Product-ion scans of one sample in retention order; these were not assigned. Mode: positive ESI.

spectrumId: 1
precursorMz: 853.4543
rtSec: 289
mz: [137.0833,233.1226,262.1331,271.1487,300.0780,346.1931,533.3188,614.8079,614.8547,666.3637,671.8617,680.3558,722.9065,736.9039,758.3651,794.4106,794.9285,807.9940,834.4086,844.9427,851.2477,853.4603]
rel: [0.20,0.18,0.14,0.16,0.15,0.21,0.24,0.16,0.14,0.18,0.20,0.20,0.19,0.45,0.15,0.23,0.22,0.21,0.18,0.16,0.20,1.00]

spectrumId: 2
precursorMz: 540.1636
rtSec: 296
mz: [106.0701,160.0438,173.0676,200.0378,201.0669,243.0736,249.0880,276.1319,307.1129,332.1496,333.0908,348.1508,363.1324,364.1456,365.1428,378.1601,379.1591,384.1435,411.1489,449.1906,450.1968,540.1603]
rel: [0.13,0.35,0.08,0.09,0.09,0.09,0.10,0.12,0.09,0.11,0.21,0.09,0.17,0.10,0.11,0.18,0.28,0.09,0.45,0.67,0.27,1.00]

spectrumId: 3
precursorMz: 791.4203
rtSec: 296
mz: [129.1095,147.0468,159.0823,320.6954,421.2329,603.5306,604.5303,605.5508,606.5516,607.8259,651.8512,663.3542,682.7417,729.6476,736.9042,742.3912,782.6544,783.7292,784.3900,789.6507,789.7255,791.4239]
rel: [0.09,0.09,0.08,0.08,0.08,0.11,0.13,0.54,0.17,0.11,0.08,0.08,0.09,0.09,0.10,0.08,0.09,0.10,0.12,0.09,0.12,1.00]

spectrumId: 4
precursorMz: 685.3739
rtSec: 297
mz: [233.1305,234.1362,261.1248,353.2061,356.1305,444.7696,473.2428,586.3270,622.0369,625.9300,628.8231,638.3345,643.3281,649.0296,657.0077,664.3738,669.1143,669.3882,669.6108,677.3884,682.6998,685.3803]
rel: [1.00,0.13,0.20,0.16,0.14,0.21,0.16,0.19,0.22,0.13,0.20,0.20,0.18,0.14,0.15,0.21,0.30,0.23,0.19,0.19,0.15,0.45]

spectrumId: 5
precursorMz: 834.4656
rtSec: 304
mz: [129.1095,234.1214,322.1407,390.1742,450.2367,451.2384,452.2289,519.2228,563.3173,662.4000,663.3997,666.2887,667.2830,703.9329,746.8942,747.4133,752.6977,775.4594,776.4708,824.9629,827.9497,834.4675]
rel: [0.06,0.09,0.11,0.08,0.39,0.06,0.07,0.12,0.24,0.11,0.06,0.10,0.06,0.07,0.06,0.07,0.07,0.18,0.11,0.06,0.07,1.00]

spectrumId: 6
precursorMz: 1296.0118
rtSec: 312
mz: [240.1478,340.1433,377.2234,385.2366,420.1262,490.2119,546.2902,682.6213,706.3420,971.9991,992.8499,1104.3043,1119.5569,1128.4036,1142.5203,1168.3496,1213.5547,1240.0869,1259.8824,1280.6415,1291.9764,1296.0085]
rel: [0.07,0.03,0.04,0.04,0.04,0.03,0.04,0.04,0.04,0.04,0.04,0.04,0.04,0.06,0.07,0.03,0.05,0.04,0.03,0.05,0.04,1.00]

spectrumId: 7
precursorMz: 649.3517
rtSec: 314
mz: [104.0552,129.1028,132.1045,172.1207,187.1119,201.1224,203.1042,217.1349,218.1420,231.0982,245.1289,245.1872,246.1303,311.2065,312.1907,318.1418,337.1031,459.2469,541.2791,624.3716,644.8474,649.3491]
rel: [0.11,0.18,0.14,0.12,0.11,0.11,0.19,1.00,0.21,0.15,0.18,0.14,0.21,0.10,0.16,0.11,0.10,0.13,0.15,0.12,0.14,0.32]

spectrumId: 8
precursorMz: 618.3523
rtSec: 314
mz: [86.1014,87.1039,132.1055,158.1389,167.0835,185.1643,213.1618,214.1640,227.1791,231.1690,258.1035,262.1364,405.1845,446.7272,458.2396,503.2813,503.7716,504.2730,519.2205,520.2230,552.8051,601.3467]
rel: [0.25,0.20,0.59,0.18,0.18,0.35,0.50,0.25,0.38,1.00,0.24,0.19,0.18,0.45,0.28,0.53,0.22,0.20,0.39,0.30,0.47,0.21]

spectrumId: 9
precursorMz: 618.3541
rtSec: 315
mz: [86.1031,104.0592,120.0835,140.0706,185.1656,204.1528,213.1587,227.1685,231.1708,234.1246,255.1177,258.1059,340.2517,390.7011,391.1693,397.9445,446.7354,503.2722,551.2999,580.2265,591.8288,592.3173]
rel: [0.38,0.15,0.24,0.15,0.30,0.16,0.22,0.20,1.00,0.26,0.17,0.17,0.16,0.25,0.19,0.16,0.31,0.36,0.15,0.26,0.22,0.15]

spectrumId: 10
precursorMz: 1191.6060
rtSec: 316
mz: [213.0855,249.1500,386.1759,401.2016,402.2069,403.2047,502.2508,503.2464,589.2844,590.2982,703.3428,874.4183,907.9168,939.2028,954.6697,1031.5441,1112.4119,1118.8781,1184.0015,1185.2021,1185.6415,1187.1904]
rel: [0.09,0.08,0.08,1.00,0.21,0.10,0.73,0.08,0.63,0.12,0.10,0.15,0.09,0.08,0.09,0.15,0.08,0.09,0.08,0.10,0.11,0.09]

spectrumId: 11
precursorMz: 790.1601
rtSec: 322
mz: [138.0541,199.1796,231.1075,267.2682,325.1478,384.6605,489.1826,557.1275,603.5432,604.5365,605.5443,606.5512,606.6072,607.5617,608.5786,693.8691,719.6528,746.3735,770.9468,773.0023,788.1658,790.1613]
rel: [0.06,0.05,0.05,0.06,0.05,0.05,0.05,0.06,0.19,0.14,1.00,0.43,0.06,0.05,0.08,0.06,0.05,0.06,0.06,0.07,0.05,0.22]

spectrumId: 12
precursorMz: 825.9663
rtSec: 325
mz: [129.1073,215.1378,234.1220,262.1209,306.1470,390.1782,391.1828,434.2419,435.2414,519.2150,520.2198,547.3247,548.3373,646.3929,734.3408,738.9207,759.4726,760.4784,767.9368,779.4074,816.9467,825.9592]
rel: [0.35,0.16,0.48,0.17,0.36,0.37,0.16,0.83,0.35,0.30,0.20,0.69,0.18,0.34,0.16,0.15,0.35,0.28,0.13,0.19,0.12,1.00]

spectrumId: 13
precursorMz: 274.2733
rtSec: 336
mz: [88.0802,97.0816,102.0947,104.0720,106.0924,148.0342,179.0209,193.0516,215.0597,228.2276,230.2476,233.1212,256.2665,274.2721]
rel: [0.13,0.06,0.21,0.04,0.17,0.08,0.04,0.05,0.04,0.04,0.21,0.06,0.12,1.00]

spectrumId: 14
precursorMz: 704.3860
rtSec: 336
mz: [110.0738,111.0781,120.0881,159.0914,181.0864,184.0759,217.1372,274.1148,339.2879,364.1846,364.2622,422.2310,446.6589,462.3155,585.6685,601.3434,609.6075,650.3255,662.8391,699.7653,702.5237,704.3795]
rel: [0.10,0.12,0.10,0.10,0.10,0.17,0.26,0.09,0.15,0.10,0.12,0.09,0.09,0.09,0.09,0.10,0.10,0.14,0.14,0.11,0.09,1.00]

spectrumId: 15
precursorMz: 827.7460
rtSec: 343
mz: [86.1055,104.0594,136.0790,137.0781,251.1194,253.1168,254.1172,277.1681,313.1844,321.1457,367.2535,453.2314,512.7467,520.2382,566.3173,664.8640,717.3318,752.3338,798.3902,822.4097,825.3494,825.8578]
rel: [0.12,0.14,0.47,0.12,0.10,1.00,0.10,0.11,0.13,0.11,0.11,0.12,0.10,0.15,0.10,0.11,0.12,0.17,0.11,0.11,0.33,0.11]

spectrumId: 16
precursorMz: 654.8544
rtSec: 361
mz: [101.0731,120.0821,165.1041,187.1443,191.1155,215.1371,216.1559,232.1684,276.1312,343.1946,344.1996,417.2665,437.1884,448.1877,545.2994,560.2537,575.3339,576.3290,577.3301,578.3361,617.8289,648.3735]
rel: [0.36,0.86,0.28,1.00,0.21,0.29,0.15,0.15,0.15,0.61,0.17,0.17,0.70,0.16,0.13,0.21,0.50,0.24,0.22,0.14,0.13,0.15]

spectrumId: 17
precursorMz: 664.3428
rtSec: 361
mz: [120.0834,126.0517,136.0780,155.0800,157.0545,187.1413,272.1767,305.2096,336.1051,403.7156,405.7535,411.0401,437.1922,438.1996,447.1869,462.2444,545.2745,552.2617,585.7767,606.5509,626.6780,659.5781]
rel: [0.11,0.08,0.08,0.09,0.08,0.15,0.08,0.08,0.11,0.09,0.10,0.09,1.00,0.15,0.08,0.09,0.10,0.09,0.10,0.12,0.14,0.08]

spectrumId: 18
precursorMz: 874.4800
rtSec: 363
mz: [101.0738,187.1435,215.1397,249.1279,306.1493,343.1961,344.2016,437.1879,462.2473,575.3275,722.4039,739.4018,771.0824,774.9242,789.7613,790.4290,793.4303,833.4438,834.1103,834.4470,872.4799,872.7993]
rel: [0.28,0.41,0.25,0.16,0.36,1.00,0.24,0.21,0.27,0.15,0.22,0.19,0.19,0.19,0.21,0.26,0.25,0.43,0.36,0.15,0.24,0.32]

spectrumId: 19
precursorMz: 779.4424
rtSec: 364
mz: [86.0987,184.0764,187.1129,217.1331,361.2771,365.1321,365.1893,367.1715,385.2735,387.9069,437.1901,438.1908,452.2486,515.1069,520.2565,561.6622,604.4904,638.3830,668.0690,687.2843,759.2929,776.5520]
rel: [0.07,0.07,0.07,0.11,0.07,0.07,0.09,0.10,0.07,0.08,1.00,0.10,0.07,0.08,0.07,0.09,0.07,0.09,0.08,0.10,0.09,0.07]

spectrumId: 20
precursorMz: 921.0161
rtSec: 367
mz: [243.1348,261.1442,262.1562,348.1922,356.2210,357.2229,374.2244,375.2275,419.2257,485.2644,487.3058,518.2921,604.8203,616.3550,725.8977,782.9382,817.7256,828.5187,846.9615,847.4592,912.9955,913.4943]
rel: [0.20,1.00,0.17,0.25,0.28,0.16,0.40,0.23,0.20,0.17,0.17,0.47,0.15,0.20,0.17,0.23,0.15,0.17,0.43,0.27,0.23,0.21]

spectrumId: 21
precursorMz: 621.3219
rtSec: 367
mz: [111.0846,136.0756,203.0551,249.1617,267.1267,274.2572,277.1506,295.1488,356.1909,361.2666,376.6670,422.7012,437.1944,447.2368,455.9071,493.2427,543.9661,549.3146,550.7640,593.2845,616.2888,619.2656]
rel: [0.13,1.00,0.14,0.43,0.15,0.12,0.34,0.10,0.12,0.14,0.11,0.14,0.10,0.13,0.11,0.12,0.15,0.11,0.13,0.11,0.14,0.11]

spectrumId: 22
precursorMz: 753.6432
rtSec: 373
mz: [101.0754,120.0666,136.0791,137.0823,187.1449,215.1410,265.1168,267.1091,283.1285,284.1333,337.2626,343.1953,361.2737,362.2832,364.2605,389.2969,392.2915,396.1561,414.1670,611.5447,613.5580,676.0344]
rel: [0.29,0.20,1.00,0.14,0.45,0.16,0.18,0.10,0.64,0.21,0.09,0.49,0.27,0.09,0.09,0.20,0.15,0.20,0.14,0.14,0.09,0.10]

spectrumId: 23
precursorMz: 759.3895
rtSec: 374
mz: [136.0786,184.0742,187.1437,203.1028,215.1397,216.1457,267.1102,283.1296,339.2858,343.1966,388.7123,495.7725,541.0131,561.6959,574.7924,577.5179,671.4033,701.3690,705.3431,724.8984,754.6516,756.4030]
rel: [0.18,0.58,1.00,0.14,0.34,0.18,0.11,0.22,0.12,0.41,0.11,0.12,0.13,0.11,0.13,0.27,0.12,0.13,0.11,0.13,0.13,0.12]

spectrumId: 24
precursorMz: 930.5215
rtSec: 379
mz: [230.1259,261.1191,309.1278,358.1722,359.1803,385.2035,471.2549,605.5519,627.5554,651.5267,670.6980,679.1786,679.2952,701.6393,771.4224,777.4020,787.0049,817.6227,831.4093,834.5148,900.3104,912.9671]
rel: [0.07,0.13,0.09,1.00,0.40,0.10,0.08,0.12,0.09,0.08,0.09,0.08,0.09,0.10,0.08,0.07,0.09,0.10,0.09,0.19,0.08,0.09]

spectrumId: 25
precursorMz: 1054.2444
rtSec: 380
mz: [358.1706,359.1735,471.2630,472.2528,1054.2406]
rel: [1.00,0.14,0.07,0.06,0.18]

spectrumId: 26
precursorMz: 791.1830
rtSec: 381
mz: [184.0737,352.2864,358.1694,603.5305,604.5386,605.5452,606.5491,607.5557,788.6163]
rel: [0.11,0.06,0.07,0.12,0.08,1.00,0.46,0.11,0.05]

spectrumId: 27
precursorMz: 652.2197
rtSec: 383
mz: [105.1059,137.1331,140.0698,197.1208,202.0523,209.0829,255.0282,260.1450,276.9112,281.1359,331.1578,335.2206,337.1010,337.1519,338.1153,349.1773,363.2822,369.1992,438.2225,500.7588,623.1840,631.8065]
rel: [0.07,0.08,0.07,0.07,0.08,0.14,0.10,0.08,0.07,0.07,0.08,0.10,1.00,0.10,0.22,0.07,0.08,0.09,0.17,0.08,0.09,0.09]

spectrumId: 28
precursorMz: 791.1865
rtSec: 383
mz: [184.0724,339.2856,603.5312,604.5356,605.5463,606.5508,607.5527,788.6035]
rel: [0.12,0.04,0.17,0.10,1.00,0.51,0.11,0.08]

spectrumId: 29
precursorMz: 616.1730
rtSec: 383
mz: [138.0552,264.2688,498.1472,555.1653,557.1606,558.1629,559.1686,614.1801,616.1735]
rel: [0.02,0.03,0.01,0.02,0.35,0.12,0.03,0.04,1.00]

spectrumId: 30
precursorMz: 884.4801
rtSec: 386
mz: [120.9672,184.0751,283.0211,341.3040,358.1691,363.2955,366.1468,421.7566,480.2986,537.7013,604.5352,605.5501,606.5409,620.3351,627.2983,627.5302,628.5387,629.5358,659.3045,763.0453,856.3840,882.2345]
rel: [0.08,0.07,0.10,0.16,0.32,0.08,0.07,0.11,0.08,0.11,0.14,0.14,0.12,0.07,0.08,1.00,0.15,0.11,0.07,0.10,0.09,0.14]

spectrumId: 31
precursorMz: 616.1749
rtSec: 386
mz: [498.1508,555.1676,557.1614,558.1644,559.1659,614.1787,616.1736]
rel: [0.02,0.04,0.43,0.12,0.02,0.06,1.00]

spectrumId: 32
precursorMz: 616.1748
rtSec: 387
mz: [555.1627,557.1609,558.1644,559.1608,614.1804,616.1740]
rel: [0.03,0.43,0.18,0.03,0.05,1.00]

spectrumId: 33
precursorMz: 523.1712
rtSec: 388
mz: [86.1022,104.1085,125.0029,133.1014,159.0881,176.9945,184.0734,185.0788,337.2685,461.2045,463.2267,479.1765,481.2292,482.2357,497.1957,503.3263,520.3333,523.1664]
rel: [0.05,0.19,0.16,0.06,0.04,0.05,1.00,0.17,0.04,0.09,0.05,0.04,0.19,0.04,0.04,0.04,0.07,0.13]

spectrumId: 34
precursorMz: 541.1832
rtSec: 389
mz: [104.1123,111.0958,125.0038,135.0829,184.0737,189.1699,201.0855,265.1603,275.1427,276.1434,293.1501,294.1584,295.1564,313.1559,331.1674,359.1952,457.1769,483.2401,503.1596,523.1675,524.1669,525.1736]
rel: [0.17,0.05,0.06,0.08,1.00,0.08,0.06,0.10,0.07,0.10,0.06,0.10,0.06,0.05,0.07,0.05,0.09,0.18,0.07,0.41,0.12,0.09]

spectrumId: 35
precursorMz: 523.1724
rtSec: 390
mz: [104.1120,125.0014,184.0750,185.0802,337.2754,385.2746,481.2325,503.1591,523.1721]
rel: [0.19,0.12,1.00,0.11,0.06,0.04,0.06,0.04,0.23]

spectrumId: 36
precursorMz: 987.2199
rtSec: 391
mz: [129.1049,209.1012,231.1104,253.1211,341.1447,358.1755,359.1762,401.1967,471.2387,484.3137,523.1634,616.1810,626.3546,684.5940,727.8929,788.5273,834.9094,860.4706,861.6416,925.5090,950.7878,987.2059]
rel: [0.06,0.07,0.06,0.07,0.06,1.00,0.14,0.07,0.07,0.07,0.11,0.19,0.06,0.08,0.09,0.06,0.07,0.07,0.08,0.08,0.07,0.07]

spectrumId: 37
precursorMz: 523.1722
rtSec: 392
mz: [86.1036,97.0783,104.1114,125.0014,129.1085,135.0822,184.0741,214.9870,277.1616,293.1533,295.1494,296.1536,351.1749,352.2832,362.2313,383.7225,437.1763,458.1743,472.5065,487.1103,503.2093,523.1686]
rel: [0.14,0.08,0.19,0.16,0.08,0.08,1.00,0.07,0.08,0.11,0.08,0.07,0.09,0.09,0.07,0.08,0.10,0.07,0.07,0.07,0.07,0.46]

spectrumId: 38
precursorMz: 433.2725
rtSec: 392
mz: [81.0754,88.0260,116.0189,116.0541,117.0237,133.0950,155.0856,162.0200,164.0356,172.9556,176.0324,226.2496,241.1985,250.2580,251.2531,284.2420,285.2470,295.2179,370.2391,387.2676,388.2817,404.1566]
rel: [0.08,0.07,0.24,0.06,0.05,0.05,0.05,0.09,0.05,0.04,0.05,0.11,0.13,0.07,0.05,1.00,0.18,0.05,0.14,0.11,0.08,0.05]

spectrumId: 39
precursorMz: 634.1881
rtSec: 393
mz: [136.0884,151.0945,163.0765,179.0864,231.1253,251.0490,265.1381,275.1389,276.1433,282.2776,293.1581,295.0365,334.1685,455.7973,479.2407,510.3871,566.1816,616.1772,617.1848,618.1606,618.2005,619.1803]
rel: [0.09,0.09,0.08,0.09,0.08,0.08,0.10,0.23,0.10,0.16,0.11,0.10,0.08,0.11,0.08,0.09,0.08,1.00,0.42,0.09,0.14,0.11]

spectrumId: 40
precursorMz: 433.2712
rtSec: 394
mz: [86.9943,99.0294,116.0188,116.0563,133.0655,138.0324,144.0107,145.0587,149.1406,162.0249,172.9567,194.1709,238.2502,267.2123,284.2469,285.2340,286.2213,312.2353,370.2443,371.2418,387.2586,413.2014]
rel: [0.08,0.10,0.17,0.16,0.12,0.08,0.34,0.08,0.10,0.25,0.09,0.08,0.10,0.17,1.00,0.13,0.08,0.08,0.17,0.09,0.16,0.10]

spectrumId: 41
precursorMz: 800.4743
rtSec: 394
mz: [282.2781,283.2815,300.2888]
rel: [1.00,0.17,0.12]

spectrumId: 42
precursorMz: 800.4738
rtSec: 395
mz: [184.0744,252.2697,282.2780,283.2817,300.2896,301.2909]
rel: [0.05,0.04,1.00,0.21,0.12,0.04]

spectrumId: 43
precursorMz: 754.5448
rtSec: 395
mz: [86.1002,129.1034,147.1181,228.1366,251.1231,260.1951,261.2009,268.2264,361.2772,362.2740,363.2865,373.2829,382.2679,383.2700,389.3031,390.3117,392.2877,467.3591,468.3537,495.3519,496.3529,754.5443]
rel: [0.05,0.05,0.06,0.04,0.04,0.08,0.03,0.11,0.04,0.06,0.03,0.06,0.36,0.12,0.04,0.03,0.03,0.10,0.03,0.14,0.04,1.00]

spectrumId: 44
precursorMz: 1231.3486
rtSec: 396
mz: [363.4067,366.1447,454.2967,518.3143,520.5154,523.2200,570.0975,605.5641,615.1650,616.1684,647.8484,695.1936,774.5084,830.6788,926.8062,932.2523,1041.9561,1141.4586,1145.5873,1228.5752,1229.3528,1231.3435]
rel: [0.06,0.27,0.10,0.08,0.08,0.04,0.05,0.05,0.09,0.21,0.07,0.05,0.06,0.05,0.06,0.05,0.06,0.05,0.06,0.05,0.10,1.00]

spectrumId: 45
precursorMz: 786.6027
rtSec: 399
mz: [97.1069,121.1040,135.1195,136.0788,184.0734,185.0768,337.2762,339.2880,341.2947,603.5306,604.5403,605.5469,606.5507,786.5988]
rel: [0.08,0.05,0.06,0.05,1.00,0.06,0.07,0.18,0.05,0.34,0.18,0.79,0.08,0.08]

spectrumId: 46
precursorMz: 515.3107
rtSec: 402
mz: [104.1100,146.9816,313.2696,459.2471,460.2484,478.3237,485.7691,515.3123]
rel: [0.31,0.04,0.07,1.00,0.09,0.13,0.05,0.12]

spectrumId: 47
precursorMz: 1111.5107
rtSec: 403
mz: [104.1434,208.0025,228.1486,339.2864,462.3234,496.3493,497.3385,518.3221,535.2757,616.1685,617.1830,617.2505,618.2929,757.5941,870.9664,886.3839,932.6928,1014.5641,1032.3706,1108.3506,1109.5010,1111.5051]
rel: [0.08,0.08,0.09,0.24,0.06,0.15,0.06,0.25,0.07,0.14,0.32,0.08,0.06,0.07,0.08,0.09,0.11,0.08,0.08,0.06,0.08,1.00]

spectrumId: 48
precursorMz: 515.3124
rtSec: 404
mz: [104.1111,120.0871,164.9955,191.1015,197.9876,200.1382,210.9255,279.1923,285.1292,339.3044,344.2864,415.7488,458.2120,459.2497,460.2507,470.2446,475.2147,476.1793,485.7765,495.2314,499.3799,508.2471]
rel: [0.49,0.06,0.09,0.08,0.07,0.05,0.05,0.08,0.07,0.10,0.06,0.08,0.06,1.00,0.14,0.08,0.06,0.05,0.08,0.07,0.05,0.08]

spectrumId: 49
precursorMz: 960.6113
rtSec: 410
mz: [104.1102,184.0721,339.2856,340.2919,419.2541,438.2953,462.2928,463.2965,480.3049,481.3089,482.3102,482.3571,483.3599,504.3344,505.3415,522.3547,523.3544,524.2742]
rel: [0.10,0.07,0.37,0.09,0.05,0.05,0.11,0.07,0.80,0.24,0.04,1.00,0.28,0.06,0.04,0.35,0.18,0.09]

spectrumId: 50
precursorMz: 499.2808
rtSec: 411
mz: [104.1114,184.0746,281.1456,292.1622,307.6814,313.2713,339.2865,361.2751,441.2316,447.2058,451.2074,459.2452,460.2512,470.2788,475.1738,475.2070,476.2095,477.2295,480.2556,482.3639,496.3356,497.3412]
rel: [0.16,0.10,0.06,0.05,0.05,0.09,0.11,0.10,0.15,0.05,0.07,1.00,0.12,0.10,0.07,0.14,0.07,0.06,0.05,0.10,0.13,0.07]

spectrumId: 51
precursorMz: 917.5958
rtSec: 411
mz: [104.1106,266.2816,339.2870,340.2918,420.2891,438.2954,439.3045,462.2961,480.3066,481.3092,482.2610,482.3101,482.3578,483.3596]
rel: [0.06,0.06,0.49,0.10,0.04,0.46,0.10,0.18,1.00,0.21,0.05,0.07,0.89,0.20]

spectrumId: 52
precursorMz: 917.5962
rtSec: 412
mz: [104.1050,310.1460,339.2859,340.2798,395.2627,421.2998,438.2973,439.3028,462.2943,463.2950,480.3127,480.3387,481.3178,481.3459,482.2563,482.3130,482.3568,483.2743,483.3640,504.3299,522.3492,544.3369]
rel: [0.05,0.05,0.31,0.06,0.07,0.07,0.35,0.08,0.12,0.07,0.44,0.52,0.16,0.13,0.13,0.08,1.00,0.06,0.26,0.05,0.10,0.17]

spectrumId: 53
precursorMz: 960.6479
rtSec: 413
mz: [104.1123,185.0716,204.0837,249.0899,272.1541,385.2744,438.2951,480.3425,481.3505,482.3523,483.3685,504.3384,509.2481,522.3549,523.3618,524.2646,544.3367,694.6878,817.0690,858.5043,871.4971,916.0271]
rel: [0.21,0.06,0.06,0.06,0.06,0.06,0.06,0.21,0.06,0.11,0.06,0.16,0.05,1.00,0.36,0.07,0.05,0.06,0.06,0.06,0.08,0.05]

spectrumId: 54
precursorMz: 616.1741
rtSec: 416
mz: [121.1061,126.0589,138.0552,140.0611,144.0672,168.0652,175.1150,213.1630,249.1124,252.2630,264.2681,265.2783,282.2814,341.3040,368.1361,470.9341,516.8000,557.1633,558.1672,596.1808,614.1738,616.1756]
rel: [0.05,0.06,0.33,0.05,0.06,0.11,0.05,0.06,0.04,0.09,0.33,0.08,0.06,0.08,0.05,0.05,0.05,0.51,0.15,0.05,0.15,1.00]

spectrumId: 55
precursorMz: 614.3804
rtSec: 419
mz: [126.0564,138.0559,139.0664,149.0623,168.0681,204.0865,205.0838,216.1502,237.1214,245.0725,251.1227,264.2662,297.2934,343.1242,366.1390,422.8693,500.2612,501.2790,502.4880,520.5005,533.3524,612.3317]
rel: [0.33,0.32,0.15,0.15,0.30,0.97,0.17,0.24,0.18,0.17,0.17,1.00,0.15,0.18,0.43,0.18,0.16,0.19,0.25,0.49,0.16,0.18]

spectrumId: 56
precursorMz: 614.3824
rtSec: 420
mz: [126.0609,138.0550,168.0675,184.0724,186.0754,204.0880,237.1795,252.9478,264.2675,265.2820,300.1573,366.1386,370.2530,472.2860,490.4916,502.4995,503.5187,510.2642,515.1531,520.5080,521.4981,612.3840]
rel: [0.21,0.91,0.40,0.23,0.37,0.91,0.21,0.23,1.00,0.23,0.24,0.51,0.22,0.29,0.24,0.48,0.27,0.21,0.22,0.60,0.24,0.22]

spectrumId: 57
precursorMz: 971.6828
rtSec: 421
mz: [104.1104,464.3125,465.3148,488.3120,506.3257,508.2773,508.3724,509.3770,510.3718]
rel: [0.11,0.12,0.07,0.08,0.09,0.07,1.00,0.34,0.16]

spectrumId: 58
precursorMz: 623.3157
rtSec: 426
mz: [121.0296,203.0533,265.0060,271.2276,283.0169,284.0106,285.0202,285.2763,341.3076,342.3018,343.3062,357.0510,415.9655,420.1805,443.2517,444.2602,445.2494,461.2549,478.0007,540.0025,558.0300,623.3114]
rel: [0.08,0.12,0.26,0.08,0.84,0.11,0.12,0.08,0.60,0.24,0.10,0.08,0.15,0.09,0.44,0.11,0.11,0.19,0.10,0.21,0.15,1.00]

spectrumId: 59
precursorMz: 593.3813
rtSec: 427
mz: [147.1183,199.1776,200.1398,219.1351,240.1283,242.1829,260.1973,265.1400,268.2253,285.1538,319.1378,373.2811,382.2648,383.2721,432.2198,450.3374,467.3575,495.3533,544.3378,545.3542,546.3168,593.3896]
rel: [0.17,0.15,0.40,0.14,0.24,0.17,0.34,0.16,0.62,0.17,0.20,0.16,1.00,0.18,0.19,0.21,0.45,0.33,0.60,0.39,0.15,0.17]

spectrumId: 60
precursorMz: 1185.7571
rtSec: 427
mz: [184.0786,384.0564,390.3104,464.2995,486.2876,549.3851,587.8637,591.5299,625.8331,628.5244,701.6003,724.5215,729.5994,734.5833,793.5650,868.4493,921.2183,1088.7203,1090.5493,1147.6277,1166.7064,1185.7622]
rel: [0.05,0.05,0.07,0.05,0.05,0.06,0.05,0.05,0.06,0.06,0.05,0.05,0.05,0.10,0.06,0.06,0.07,0.05,0.05,0.05,0.07,1.00]

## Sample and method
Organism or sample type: Homo sapiens
Mass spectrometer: maXis
Study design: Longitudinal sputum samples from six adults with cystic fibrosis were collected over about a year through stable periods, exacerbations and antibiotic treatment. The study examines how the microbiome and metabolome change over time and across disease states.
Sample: extract: ethyl acetate and methanol; method: Bruker maXis Impact II, C18 reversed-phase LC-MS/MS; material: sputum; clinical group: cystic fibrosis
Study: Longitudinal CF Sputum Samples
